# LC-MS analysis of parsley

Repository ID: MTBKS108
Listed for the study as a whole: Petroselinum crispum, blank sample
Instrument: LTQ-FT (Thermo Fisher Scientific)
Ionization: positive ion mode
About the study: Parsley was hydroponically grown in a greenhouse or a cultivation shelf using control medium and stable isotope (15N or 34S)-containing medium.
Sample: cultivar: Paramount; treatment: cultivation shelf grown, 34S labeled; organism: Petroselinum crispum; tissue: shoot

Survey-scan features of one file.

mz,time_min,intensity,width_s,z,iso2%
634.2485,52.87,2.7e4,28,-,-
1100.0976,52.95,2.1e5,24,1,-
1099.8442,52.95,1.4e5,29,2,-
1100.6010,52.95,1.2e5,39,-,-
1099.5937,52.95,8.9e4,24,-,-
865.3475,52.95,6.6e4,39,-,-
183.0861,53.04,1.2e5,264,-,-
857.2164,53.04,7.9e4,21,1,-
633.2537,53.04,6.7e4,73,-,-
207.1588,53.04,3.6e4,21,-,-
225.0967,53.04,3.4e4,205,-,-
647.2727,53.13,1.2e5,20,-,-
677.2816,53.13,8.4e4,30,-,-
851.2536,53.13,7.5e4,26,-,-
675.7565,53.13,2.5e4,26,-,-
979.3715,53.13,2.3e4,35,-,-
199.0293,53.13,2.0e4,160,-,-
827.2031,53.30,1.6e5,20,-,-
473.1437,53.30,5.9e4,29,-,-
962.2412,53.30,4.1e4,62,-,-
569.2443,53.30,2.4e4,34,-,-
538.2172,53.37,5.9e4,19,-,-
592.2953,53.37,5.8e4,18,-,-
614.3331,53.46,5.9e4,49,-,-
573.3263,53.46,3.4e4,28,-,-
805.2173,53.61,1.9e5,24,1,-
411.0920,53.61,1.5e5,29,-,-
592.1663,53.61,5.8e4,29,-,-
196.0165,53.61,2.5e4,193,-,-
865.3476,53.69,1.6e5,24,-,-
879.2879,53.69,7.4e4,19,-,-
771.2101,53.69,4.7e4,39,-,-
797.1914,53.77,1.5e5,24,1,-
619.2763,53.77,9.7e4,25,-,-
815.2391,53.77,4.6e4,19,-,-
690.2007,53.85,3.7e4,20,-,-
677.0212,53.85,2.9e4,72,-,-
748.6409,53.85,2.6e4,39,-,-
595.1428,53.93,1.7e5,20,-,-
861.1540,53.93,7.9e4,20,-,-
662.2881,53.93,4.1e4,15,-,-
387.2016,53.93,2.1e4,138,-,-
801.2218,54.02,1.2e5,39,1,-
995.3755,54.02,6.6e4,15,-,-
953.3484,54.11,6.5e4,39,1,-
514.2854,54.11,4.2e4,19,-,-
563.8353,54.11,2.2e4,82,-,-
509.2013,54.26,2.0e5,24,-,-
561.1937,54.26,2.9e4,86,-,-
679.2992,54.34,6.0e4,33,-,-
507.3541,54.34,4.2e4,29,-,-
964.8222,54.34,3.8e4,42,-,-
547.1560,54.34,3.0e4,19,-,-
959.6755,54.34,2.9e4,67,-,-
642.1805,54.42,1.3e5,19,-,-
473.1440,54.42,1.2e5,23,-,-
490.1693,54.42,1.0e5,28,-,-
518.4636,54.42,2.7e4,19,-,-
1023.3300,54.50,1.6e5,29,1,-
1027.3048,54.50,1.3e5,19,1,-
685.1748,54.50,8.1e4,14,-,-
373.1387,54.57,7.6e4,23,-,-
675.2653,54.65,1.4e5,18,1,-
677.2810,54.65,5.7e4,46,1,-
1120.6179,54.65,2.9e4,65,-,-
333.1178,54.65,2.5e4,23,-,-
581.2584,54.73,1.8e5,14,-,-
1084.4319,54.73,3.5e4,27,-,-
643.2805,54.73,3.4e4,31,-,-
456.2806,54.81,5.9e4,24,-,-
563.1391,54.89,1.2e5,17,-,-
601.2648,54.89,3.3e4,15,-,-
808.2376,54.96,1.0e5,15,-,-
533.2565,54.96,8.4e4,13,-,-
549.2313,54.96,7.9e4,13,-,-
1083.4285,54.96,5.2e4,32,-,-
1005.2614,55.02,1.0e5,21,1,-
379.2322,55.02,8.6e4,16,-,-
733.1970,55.02,6.8e4,16,2,-
511.2762,55.02,6.4e4,16,-,-
217.1797,55.02,5.3e4,13,-,-
523.2290,55.02,4.5e4,20,-,-
937.3703,55.06,1.2e5,13,1,-
471.2232,55.06,3.2e4,12,-,-
518.0896,55.06,2.7e4,41,-,-
562.0733,55.11,4.8e4,114,-,-
748.6388,55.11,3.9e4,57,-,-
559.0234,55.11,2.5e4,24,-,-
634.2121,55.16,1.5e5,28,1,-
586.1042,55.16,1.1e5,28,2,-
471.1491,55.16,7.2e4,28,-,-
1011.2762,55.16,7.0e4,16,-,-
1171.1983,55.16,6.9e4,25,-,-
865.1709,55.16,6.6e4,24,-,-
598.1041,55.16,6.2e4,28,-,-
604.2022,55.16,5.8e4,28,-,-
425.0921,55.16,3.7e4,23,-,-
1209.3010,55.16,3.5e4,16,-,-
1124.1165,55.16,3.3e4,135,-,-
610.5645,55.16,3.1e4,99,-,-
1139.2699,55.16,2.7e4,21,-,-
272.0631,55.16,2.2e4,169,-,-
584.2437,55.22,1.9e5,18,-,-
1155.2325,55.22,5.5e4,21,-,-
673.2210,55.22,4.1e4,85,-,-
612.6436,55.22,3.6e4,43,-,-
959.6601,55.22,3.2e4,57,-,-
340.0760,55.22,3.0e4,18,-,-
789.1862,55.28,1.9e5,24,1,-
581.1260,55.28,1.2e5,31,-,-
583.1002,55.28,6.9e4,31,1,-
436.1236,55.28,5.9e4,28,-,-
614.7430,55.28,4.7e4,169,-,-
613.0610,55.28,4.3e4,32,-,-
1172.1867,55.28,3.6e4,20,-,-
377.0859,55.28,3.1e4,29,-,-
558.9951,55.28,2.5e4,19,-,-
560.7590,55.28,2.1e4,52,-,-
597.1005,55.35,1.7e5,35,-,-
612.0553,55.35,5.9e4,35,-,-
1141.3475,55.41,1.1e5,12,-,-
1048.2957,55.41,5.3e4,12,-,-
601.2671,55.41,3.4e4,16,-,-
566.1608,55.41,2.0e4,35,-,-
490.1696,55.48,1.1e5,20,1,-
839.2593,55.48,1.0e5,16,-,-
309.0964,55.48,6.1e4,16,-,-
661.2867,55.54,1.8e5,28,1,-
643.2764,55.54,3.3e4,24,-,-
877.2806,55.54,2.4e4,16,-,-
821.2476,55.61,1.1e5,22,-,-
681.3718,55.61,2.0e4,17,-,-
528.3009,55.69,9.0e4,17,-,-
490.2374,55.69,8.6e4,29,-,-
981.3624,55.69,6.4e4,17,-,-
593.3509,55.69,3.2e4,44,-,-
647.2751,55.75,4.2e4,17,-,-
653.1585,55.75,3.4e4,37,-,-
831.2326,55.84,1.6e5,20,1,-
1105.2781,55.84,1.1e5,22,1,-
418.2068,55.84,5.4e4,24,-,-
952.2378,55.89,1.2e5,11,2,-
636.6618,55.89,7.0e4,16,-,-
711.1266,55.89,6.9e4,19,-,-
348.5835,55.89,5.4e4,16,-,-
944.2416,55.89,4.9e4,11,-,-
659.1543,55.89,4.5e4,19,-,-
575.3410,55.89,3.5e4,15,-,-
249.2048,55.89,3.0e4,22,-,-
712.1296,55.94,9.5e4,23,-,-
1089.3234,55.98,1.4e5,11,-,-
586.2589,55.98,1.3e5,14,-,-
761.2288,55.98,9.7e4,13,-,-
1122.3569,55.98,5.4e4,16,-,-
1231.3124,55.98,4.4e4,13,-,-
662.2424,56.02,2.1e5,25,1,-
494.1656,56.02,1.5e5,21,-,-
599.1786,56.02,6.8e4,14,-,-
615.1246,56.06,1.6e5,10,2,-
867.2372,56.06,1.4e5,18,-,-
291.0860,56.06,9.0e4,47,-,-
613.6885,56.06,4.6e4,21,-,-
649.2113,56.11,1.8e5,16,-,-
1194.3624,56.11,1.2e5,13,-,-
1031.2855,56.11,8.9e4,19,-,-
310.1001,56.11,5.9e4,13,-,-
703.1903,56.16,1.2e5,26,1,-
1127.6521,56.16,1.1e5,26,-,-
843.0988,56.21,1.5e5,46,-,-
747.0912,56.21,1.1e5,46,-,-
563.8352,56.21,8.5e4,42,-,-
971.2452,56.25,2.0e5,36,-,-
967.4292,56.25,1.4e5,18,-,-
490.1705,56.25,1.4e5,29,-,-
677.0207,56.25,1.1e5,28,-,-
625.1385,56.29,2.0e5,33,-,-
771.1771,56.29,1.7e5,42,-,-
750.2058,56.29,1.5e5,36,-,-
1349.3347,56.29,1.4e5,28,-,-
562.9527,56.29,1.4e5,46,-,-
394.9229,56.29,1.0e5,13,-,-
518.4636,56.29,9.0e4,29,-,-
935.2203,56.33,1.7e5,31,-,-
359.0757,56.33,1.2e5,34,-,-
1048.3101,56.33,8.4e4,24,-,-
1137.2937,56.33,7.9e4,15,-,-
607.1307,56.37,1.6e5,41,-,-
705.1794,56.37,8.1e4,23,-,-
644.1671,56.37,7.3e4,33,-,-
517.7174,56.42,1.8e5,46,-,-
1124.1176,56.42,1.5e5,36,-,-
614.7411,56.42,1.4e5,30,-,-
147.0439,56.42,1.2e5,39,-,-
610.5680,56.42,9.1e4,46,-,-
1144.7523,56.45,2.0e5,22,1,-
964.8268,56.45,1.9e5,33,-,-
962.2423,56.45,1.8e5,46,-,-
516.9729,56.45,1.6e5,44,-,-
562.0709,56.45,1.4e5,23,-,-
560.3224,56.45,1.3e5,39,-,-
